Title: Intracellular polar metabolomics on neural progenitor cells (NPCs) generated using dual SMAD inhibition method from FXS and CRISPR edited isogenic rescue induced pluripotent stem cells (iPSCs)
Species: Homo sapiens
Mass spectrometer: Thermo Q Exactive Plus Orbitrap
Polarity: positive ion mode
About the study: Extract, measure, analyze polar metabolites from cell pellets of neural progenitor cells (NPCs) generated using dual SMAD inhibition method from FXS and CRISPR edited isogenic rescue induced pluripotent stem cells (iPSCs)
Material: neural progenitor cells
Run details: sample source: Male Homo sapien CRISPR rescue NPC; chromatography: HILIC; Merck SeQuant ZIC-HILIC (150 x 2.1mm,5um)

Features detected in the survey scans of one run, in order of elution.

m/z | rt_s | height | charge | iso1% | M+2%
208.022 | 9 | 8.7e4 | - | - | -
198.112 | 9 | 4.7e4 | - | - | -
339.373 | 9 | 4.5e4 | - | - | -
100.051 | 9 | 4.5e4 | - | - | -
221.186 | 9 | 3.9e4 | - | - | -
214.099 | 10 | 5.8e4 | - | - | -
193.108 | 13 | 5.0e4 | - | - | -
179.092 | 13 | 4.6e4 | - | - | -
184.097 | 15 | 5.5e4 | - | - | -
318.076 | 15 | 4.6e4 | - | - | -
243.098 | 15 | 4.4e4 | - | - | -
214.126 | 15 | 4.2e4 | - | - | -
208.022 | 17 | 9.2e4 | - | - | -
177.113 | 17 | 5.6e4 | - | - | -
169.133 | 17 | 5.5e4 | - | - | -
216.087 | 17 | 4.6e4 | - | - | -
409.271 | 17 | 4.3e4 | - | - | -
140.070 | 20 | 1.6e5 | - | - | -
136.067 | 20 | 6.7e4 | - | - | -
141.138 | 20 | 4.3e4 | - | - | -
188.130 | 20 | 3.9e4 | - | - | -
173.071 | 22 | 4.5e4 | - | - | -
452.880 | 23 | 4.0e4 | - | - | -
120.081 | 25 | 5.8e4 | - | - | -
174.076 | 25 | 4.9e4 | - | - | -
453.209 | 25 | 3.8e4 | - | - | -
280.983 | 26 | 5.9e4 | - | - | -
192.065 | 26 | 5.1e4 | - | - | -
147.092 | 26 | 4.6e4 | - | - | -
629.314 | 28 | 6.3e4 | - | - | -
82.066 | 28 | 4.9e4 | - | - | -
208.022 | 29 | 9.0e4 | - | - | -
332.331 | 29 | 6.5e4 | - | - | -
234.185 | 29 | 6.0e4 | - | - | -
187.144 | 29 | 5.4e4 | - | - | -
344.227 | 29 | 4.9e4 | - | - | -
443.128 | 29 | 4.8e4 | - | - | -
151.098 | 30 | 9.7e4 | - | - | -
227.139 | 30 | 6.4e4 | - | - | -
178.116 | 30 | 5.1e4 | - | - | -
259.190 | 30 | 4.7e4 | - | - | -
123.067 | 30 | 4.6e4 | - | - | -
219.106 | 30 | 4.2e4 | - | - | -
181.108 | 30 | 4.0e4 | - | - | -
149.107 | 32 | 4.0e4 | - | - | -
179.092 | 33 | 6.2e4 | - | - | -
97.040 | 33 | 5.3e4 | - | - | -
116.090 | 33 | 4.2e4 | - | - | -
136.067 | 35 | 7.4e4 | - | - | -
206.081 | 35 | 5.8e4 | - | - | -
214.099 | 35 | 5.3e4 | - | - | -
119.118 | 35 | 4.7e4 | - | - | -
211.180 | 35 | 4.5e4 | - | - | -
150.077 | 36 | 2.1e5 | - | - | -
118.082 | 36 | 1.1e5 | - | - | -
196.108 | 36 | 5.6e4 | - | - | -
373.086 | 36 | 5.2e4 | - | - | -
218.092 | 36 | 5.1e4 | - | - | -
215.081 | 36 | 4.2e4 | - | - | -
452.880 | 36 | 3.8e4 | - | - | -
208.022 | 38 | 1.0e5 | - | - | -
210.079 | 38 | 6.6e4 | - | - | -
184.144 | 38 | 6.0e4 | - | - | -
185.038 | 39 | 4.5e4 | - | - | -
375.937 | 40 | 5.5e4 | - | - | -
203.121 | 40 | 4.4e4 | - | - | -
168.138 | 40 | 4.1e4 | - | - | -
178.131 | 42 | 8.6e4 | - | - | -
168.076 | 42 | 5.8e4 | - | - | -
71.061 | 42 | 4.5e4 | - | - | -
192.009 | 43 | 6.1e4 | - | - | -
203.102 | 43 | 4.9e4 | - | - | -
157.061 | 43 | 4.3e4 | - | - | -
136.067 | 45 | 8.0e4 | - | - | -
236.164 | 45 | 3.8e4 | - | - | -
169.133 | 46 | 5.4e4 | - | - | -
171.138 | 46 | 4.7e4 | - | - | -
130.154 | 48 | 8.4e4 | - | - | -
123.067 | 48 | 4.8e4 | - | - | -
174.076 | 48 | 4.6e4 | - | - | -
214.983 | 48 | 4.2e4 | - | - | -
136.055 | 49 | 7.3e4 | - | - | -
241.101 | 49 | 6.2e4 | - | - | -
444.123 | 49 | 4.7e4 | - | - | -
277.104 | 49 | 4.6e4 | - | - | -
200.139 | 49 | 4.6e4 | - | - | -
215.157 | 49 | 4.3e4 | - | - | -
91.055 | 51 | 2.3e5 | - | - | -
140.070 | 51 | 1.6e5 | - | - | -
268.119 | 51 | 8.2e4 | - | - | -
187.144 | 51 | 8.0e4 | - | - | -
150.055 | 51 | 6.0e4 | - | - | -
118.065 | 51 | 5.8e4 | - | - | -
184.097 | 51 | 5.5e4 | - | - | -
139.106 | 51 | 5.0e4 | - | - | -
432.280 | 51 | 4.9e4 | - | - | -
104.111 | 51 | 4.8e4 | - | - | -
150.074 | 51 | 4.4e4 | - | - | -
140.034 | 51 | 4.4e4 | - | - | -
96.064 | 52 | 6.1e4 | - | - | -
409.183 | 52 | 5.5e4 | - | - | -
131.156 | 52 | 5.4e4 | - | - | -
100.040 | 52 | 5.1e4 | - | - | -
176.070 | 52 | 4.5e4 | - | - | -
283.175 | 53 | 5.0e4 | - | - | -
136.067 | 56 | 7.9e4 | - | - | -
344.227 | 56 | 6.3e4 | - | - | -
176.082 | 56 | 6.2e4 | - | - | -
87.044 | 56 | 6.1e4 | - | - | -
85.040 | 56 | 5.9e4 | - | - | -
284.196 | 56 | 5.9e4 | - | - | -
365.157 | 56 | 5.1e4 | - | - | -
268.118 | 58 | 7.0e4 | - | - | -
164.056 | 58 | 6.9e4 | - | - | -
193.154 | 58 | 6.2e4 | - | - | -
228.134 | 58 | 5.6e4 | - | - | -
119.035 | 58 | 5.1e4 | - | - | -
129.139 | 58 | 4.8e4 | - | - | -
156.138 | 58 | 4.3e4 | - | - | -
180.077 | 58 | 4.2e4 | - | - | -
140.070 | 59 | 1.3e5 | - | - | -
177.113 | 59 | 6.9e4 | - | - | -
388.253 | 59 | 6.4e4 | - | - | -
196.108 | 59 | 5.8e4 | - | - | -
452.880 | 59 | 5.6e4 | - | - | -
192.065 | 59 | 4.9e4 | - | - | -
193.108 | 59 | 4.8e4 | - | - | -
248.113 | 61 | 4.6e4 | - | - | -
251.102 | 61 | 4.5e4 | - | - | -
122.071 | 62 | 1.9e5 | - | - | -
178.129 | 62 | 5.6e4 | - | - | -
160.901 | 64 | 6.1e4 | - | - | -
181.108 | 64 | 6.0e4 | - | - | -
141.138 | 64 | 5.7e4 | - | - | -
71.061 | 64 | 5.4e4 | - | - | -
237.123 | 64 | 5.2e4 | - | - | -
117.066 | 65 | 6.5e4 | - | - | -
75.056 | 65 | 5.6e4 | - | - | -
236.103 | 65 | 5.5e4 | - | - | -
100.051 | 65 | 5.2e4 | - | - | -
185.038 | 65 | 4.0e4 | - | - | -
337.296 | 66 | 7.0e4 | - | - | -
268.118 | 66 | 6.8e4 | - | - | -
123.067 | 66 | 5.1e4 | - | - | -
104.037 | 66 | 4.4e4 | - | - | -
208.133 | 66 | 3.8e4 | - | - | -
192.175 | 68 | 1.4e5 | - | - | -
157.061 | 68 | 6.1e4 | - | - | -
184.181 | 68 | 5.4e4 | - | - | -
224.103 | 68 | 4.2e4 | - | - | -
232.108 | 68 | 3.8e4 | - | - | -
629.313 | 71 | 6.4e4 | - | - | -
128.090 | 71 | 6.2e4 | - | - | -
319.072 | 71 | 6.0e4 | - | - | -
339.373 | 71 | 4.1e4 | - | - | -
249.123 | 72 | 4.2e4 | - | - | -
213.232 | 74 | 5.6e4 | - | - | -
452.880 | 74 | 4.4e4 | - | - | -
214.984 | 77 | 4.6e4 | - | - | -
234.185 | 79 | 5.9e4 | - | - | -
206.129 | 81 | 5.1e4 | - | - | -
176.070 | 81 | 5.1e4 | - | - | -
214.099 | 81 | 4.9e4 | - | - | -
198.112 | 81 | 3.9e4 | - | - | -
137.071 | 82 | 2.1e5 | - | - | -
118.082 | 82 | 1.1e5 | - | - | -
208.023 | 82 | 1.0e5 | - | - | -
178.114 | 82 | 9.3e4 | - | - | -
136.056 | 82 | 7.7e4 | - | - | -
175.098 | 82 | 7.0e4 | - | - | -
158.040 | 82 | 6.6e4 | - | - | -
115.123 | 82 | 6.6e4 | - | - | -
261.087 | 82 | 6.1e4 | - | - | -
176.082 | 82 | 5.8e4 | - | - | -
117.066 | 82 | 4.5e4 | - | - | -
206.154 | 84 | 3.5e5 | - | - | -
116.144 | 84 | 8.3e4 | - | - | -
170.092 | 84 | 7.1e4 | - | - | -
277.095 | 84 | 7.0e4 | - | - | -
156.065 | 84 | 5.9e4 | - | - | -
209.013 | 84 | 5.2e4 | - | - | -
388.254 | 84 | 5.1e4 | - | - | -
365.157 | 84 | 5.0e4 | - | - | -
129.055 | 84 | 4.3e4 | - | - | -
146.137 | 84 | 4.2e4 | - | - | -
96.064 | 85 | 7.1e4 | - | - | -
169.133 | 85 | 6.3e4 | - | - | -
123.067 | 85 | 6.2e4 | - | - | -
244.083 | 85 | 6.0e4 | - | - | -
353.145 | 85 | 5.2e4 | - | - | -
369.428 | 85 | 5.2e4 | - | - | -
226.118 | 85 | 5.1e4 | - | - | -
91.055 | 87 | 2.8e5 | - | - | -
248.113 | 87 | 5.7e4 | - | - | -
236.103 | 87 | 5.5e4 | - | - | -
147.076 | 87 | 5.1e4 | - | - | -
119.118 | 87 | 4.9e4 | - | - | -
129.139 | 87 | 4.5e4 | - | - | -
150.077 | 88 | 2.5e5 | - | - | -
178.133 | 88 | 9.9e4 | - | - | -
198.149 | 88 | 7.1e4 | - | - | -
139.106 | 88 | 7.0e4 | - | - | -
135.092 | 88 | 6.5e4 | - | - | -
428.275 | 88 | 5.9e4 | - | - | -
180.088 | 88 | 5.4e4 | - | - | -
140.034 | 88 | 5.1e4 | - | - | -
409.183 | 88 | 5.0e4 | - | - | -
118.082 | 89 | 1.1e5 | - | - | -
136.076 | 89 | 7.3e4 | - | - | -
85.040 | 89 | 6.8e4 | - | - | -
205.108 | 89 | 5.7e4 | - | - | -
233.092 | 89 | 4.9e4 | - | - | -
203.139 | 89 | 4.9e4 | - | - | -
122.086 | 91 | 6.2e4 | - | - | -
207.157 | 91 | 5.8e4 | - | - | -
259.190 | 91 | 4.6e4 | - | - | -
112.040 | 92 | 1.4e5 | - | - | -
152.057 | 92 | 1.4e5 | - | - | -
178.132 | 92 | 8.7e4 | - | - | -
225.131 | 92 | 8.7e4 | - | - | -
268.118 | 92 | 7.9e4 | - | - | -
120.081 | 92 | 6.2e4 | - | - | -
222.149 | 92 | 6.0e4 | - | - | -
182.165 | 92 | 5.5e4 | - | - | -
228.134 | 92 | 4.8e4 | - | - | -
180.065 | 92 | 4.6e4 | - | - | -
104.111 | 92 | 4.5e4 | - | - | -
184.097 | 92 | 3.9e4 | - | - | -
238.199 | 94 | 1.5e5 | - | - | -
151.098 | 94 | 1.0e5 | - | - | -
200.058 | 94 | 6.6e4 | - | - | -
168.076 | 94 | 5.5e4 | - | - | -
100.040 | 94 | 4.3e4 | - | - | -
196.108 | 95 | 7.0e4 | - | - | -
174.076 | 95 | 6.6e4 | - | - | -
193.108 | 95 | 6.0e4 | - | - | -
585.288 | 95 | 4.9e4 | - | - | -
227.139 | 95 | 4.8e4 | - | - | -
146.165 | 95 | 4.7e4 | - | - | -
130.123 | 97 | 2.8e5 | - | - | -
192.065 | 97 | 5.1e4 | - | - | -
145.985 | 97 | 5.0e4 | - | - | -
160.076 | 97 | 4.9e4 | - | - | -
150.128 | 98 | 7.5e4 | - | - | -
147.092 | 98 | 5.7e4 | - | - | -
339.373 | 98 | 5.6e4 | - | - | -
189.066 | 98 | 5.5e4 | - | - | -
71.061 | 98 | 4.9e4 | - | - | -
100.051 | 100 | 5.5e4 | - | - | -
453.209 | 100 | 5.3e4 | - | - | -
319.072 | 101 | 7.4e4 | - | - | -
240.090 | 101 | 6.1e4 | - | - | -
97.040 | 101 | 5.5e4 | - | - | -
541.262 | 101 | 5.3e4 | - | - | -
339.311 | 102 | 1.4e5 | - | - | -
199.217 | 102 | 1.1e5 | - | - | -
204.138 | 102 | 1.1e5 | - | - | -
120.102 | 102 | 7.8e4 | - | - | -
178.116 | 102 | 6.7e4 | - | - | -
175.108 | 102 | 6.0e4 | - | - | -
124.052 | 102 | 5.5e4 | - | - | -
99.056 | 104 | 1.7e5 | - | - | -
182.190 | 104 | 9.0e4 | - | - | -
157.045 | 104 | 5.9e4 | - | - | -
142.106 | 104 | 5.2e4 | - | - | -
122.077 | 105 | 7.1e4 | - | - | -
577.518 | 107 | 3.5e5 | 1 | 41 | -
222.116 | 107 | 1.7e5 | - | - | -
363.289 | 107 | 1.4e5 | - | - | -
211.180 | 107 | 1.3e5 | - | - | -
902.574 | 108 | 3.8e5 | 1 | 68 | -
838.559 | 108 | 3.6e5 | 1 | 45 | -
887.563 | 108 | 2.9e5 | - | - | -
219.174 | 108 | 2.7e5 | - | - | -
810.528 | 108 | 2.7e5 | - | - | -
786.526 | 108 | 2.4e5 | 1 | 38 | -
603.534 | 108 | 2.3e5 | - | - | -
599.503 | 108 | 1.3e5 | - | - | -
601.518 | 108 | 1.3e5 | - | - | -
655.565 | 108 | 1.2e5 | - | - | -
794.568 | 110 | 4.6e5 | 1 | 46 | -
760.511 | 110 | 4.2e5 | 1 | 44 | -
708.511 | 110 | 3.2e5 | 1 | 57 | -
778.573 | 110 | 3.0e5 | 1 | 46 | -
490.425 | 110 | 2.8e5 | - | - | -
801.551 | 110 | 2.4e5 | 1 | 57 | -
718.499 | 110 | 2.2e5 | 3 | 112 | -
780.588 | 110 | 2.0e5 | 1 | 59 | -
344.261 | 110 | 1.5e5 | - | - | -
885.548 | 110 | 1.4e5 | - | - | -
575.503 | 110 | 1.2e5 | - | - | -
473.398 | 110 | 1.0e5 | - | - | -
718.537 | 111 | 4.5e5 | 1 | 49 | -
870.613 | 111 | 4.2e5 | 2 | 89 | -
980.678 | 111 | 4.1e5 | 2 | 79 | -
958.666 | 111 | 4.0e5 | 2 | 127 | -
740.521 | 111 | 3.6e5 | 1 | 35 | -
429.372 | 111 | 3.6e5 | - | - | -
703.823 | 111 | 3.5e5 | 3 | 80 | -
848.599 | 111 | 3.3e5 | 2 | 111 | -
796.583 | 111 | 3.3e5 | 1 | 52 | -
798.538 | 111 | 2.6e5 | 1 | 54 | -
754.572 | 111 | 2.5e5 | 1 | 49 | -
689.148 | 111 | 2.3e5 | 3 | 90 | -
81.505 | 111 | 2.3e5 | - | - | -
654.331 | 111 | 2.2e5 | - | - | -
826.588 | 111 | 2.1e5 | 2 | 99 | -
747.849 | 111 | 1.9e5 | 3 | 120 | -
762.860 | 111 | 1.7e5 | 3 | 93 | -
805.076 | 111 | 1.5e5 | - | - | -
772.582 | 111 | 1.3e5 | - | - | -
637.305 | 111 | 9.2e4 | - | - | -
806.568 | 113 | 4.7e5 | 1 | 45 | -
794.603 | 113 | 3.2e5 | 1 | 52 | -
87.176 | 113 | 3.0e5 | - | - | -
768.589 | 113 | 2.9e5 | 1 | 56 | -
81.618 | 113 | 2.8e5 | - | - | -
733.174 | 113 | 2.3e5 | 3 | 83 | -
860.615 | 113 | 2.0e5 | 1 | 47 | -
369.351 | 113 | 1.9e5 | - | - | -
86.952 | 113 | 1.8e5 | - | - | -
674.473 | 113 | 1.7e5 | 3 | 119 | -
90.066 | 113 | 1.7e5 | - | - | -
777.533 | 113 | 1.6e5 | - | - | -
862.630 | 113 | 1.6e5 | - | - | -
87.287 | 113 | 1.3e5 | - | - | -
798.636 | 113 | 1.2e5 | - | - | -
90.178 | 113 | 8.7e4 | - | - | -
744.589 | 114 | 4.0e5 | 1 | 47 | -
832.583 | 114 | 3.3e5 | 1 | 62 | -
98.984 | 114 | 2.3e5 | - | - | -
796.619 | 114 | 2.1e5 | - | - | -
733.843 | 114 | 2.1e5 | - | - | -
84.284 | 114 | 1.9e5 | - | - | -
466.175 | 114 | 1.9e5 | - | - | -
449.148 | 114 | 1.6e5 | - | - | -
84.732 | 114 | 1.6e5 | - | - | -
772.620 | 114 | 1.4e5 | - | - | -
87.398 | 114 | 1.2e5 | - | - | -
485.289 | 114 | 1.1e5 | - | - | -
690.506 | 114 | 1.0e5 | - | - | -
864.644 | 114 | 8.4e4 | - | - | -
754.536 | 115 | 4.4e5 | - | - | -
300.198 | 115 | 4.3e5 | 2 | 29 | -
488.358 | 115 | 4.2e5 | 1 | 29 | -
728.522 | 115 | 3.0e5 | 1 | 47 | -
125.000 | 115 | 2.6e5 | - | - | -
378.212 | 115 | 2.5e5 | - | - | -
81.393 | 115 | 2.2e5 | - | - | -
256.850 | 115 | 1.6e5 | - | - | -
78.504 | 115 | 1.5e5 | - | - | -
81.170 | 115 | 1.5e5 | - | - | -
190.144 | 115 | 1.2e5 | - | - | -
84.061 | 115 | 1.2e5 | - | - | -
297.242 | 115 | 1.1e5 | - | - | -
430.243 | 115 | 9.9e4 | - | - | -
502.316 | 115 | 9.3e4 | - | - | -
421.317 | 117 | 3.5e5 | - | - | -
81.618 | 117 | 3.1e5 | - | - | -
718.573 | 117 | 3.0e5 | - | - | -
532.384 | 117 | 2.1e5 | - | - | -
770.604 | 117 | 1.7e5 | - | - | -
338.341 | 117 | 1.2e5 | - | - | -
371.197 | 117 | 1.1e5 | - | - | -
119.086 | 118 | 4.1e5 | - | - | -
330.227 | 118 | 2.8e5 | - | - | -
293.191 | 118 | 2.4e5 | - | - | -
291.253 | 118 | 2.1e5 | - | - | -
678.506 | 118 | 1.9e5 | - | - | -
352.305 | 118 | 1.5e5 | - | - | -
383.279 | 118 | 1.5e5 | - | - | -
335.278 | 118 | 1.5e5 | - | - | -
269.174 | 118 | 1.2e5 | - | - | -
369.169 | 120 | 4.6e5 | 1 | 32 | -
237.112 | 120 | 3.8e5 | - | - | -
460.269 | 120 | 3.1e5 | - | - | -
334.185 | 120 | 3.1e5 | - | - | -
207.029 | 120 | 2.8e5 | - | - | -
318.191 | 120 | 2.7e5 | - | - | -
147.065 | 120 | 2.5e5 | - | - | -
99.044 | 120 | 2.1e5 | - | - | -
249.112 | 120 | 2.0e5 | - | - | -
362.217 | 120 | 2.0e5 | - | - | -
400.232 | 120 | 1.7e5 | - | - | -
392.227 | 120 | 1.6e5 | - | - | -
125.096 | 120 | 1.6e5 | - | - | -
360.237 | 120 | 1.5e5 | - | - | -
155.106 | 120 | 1.4e5 | - | - | -
376.233 | 120 | 1.3e5 | - | - | -
107.086 | 120 | 1.3e5 | - | - | -
111.081 | 121 | 3.4e5 | - | - | -
109.101 | 121 | 3.0e5 | - | - | -
95.086 | 121 | 2.8e5 | - | - | -
121.101 | 121 | 2.8e5 | - | - | -
113.060 | 121 | 2.7e5 | - | - | -
123.117 | 121 | 2.4e5 | - | - | -
115.076 | 121 | 2.1e5 | - | - | -
137.096 | 121 | 2.0e5 | - | - | -
402.248 | 121 | 1.9e5 | - | - | -
755.540 | 121 | 1.6e5 | - | - | -
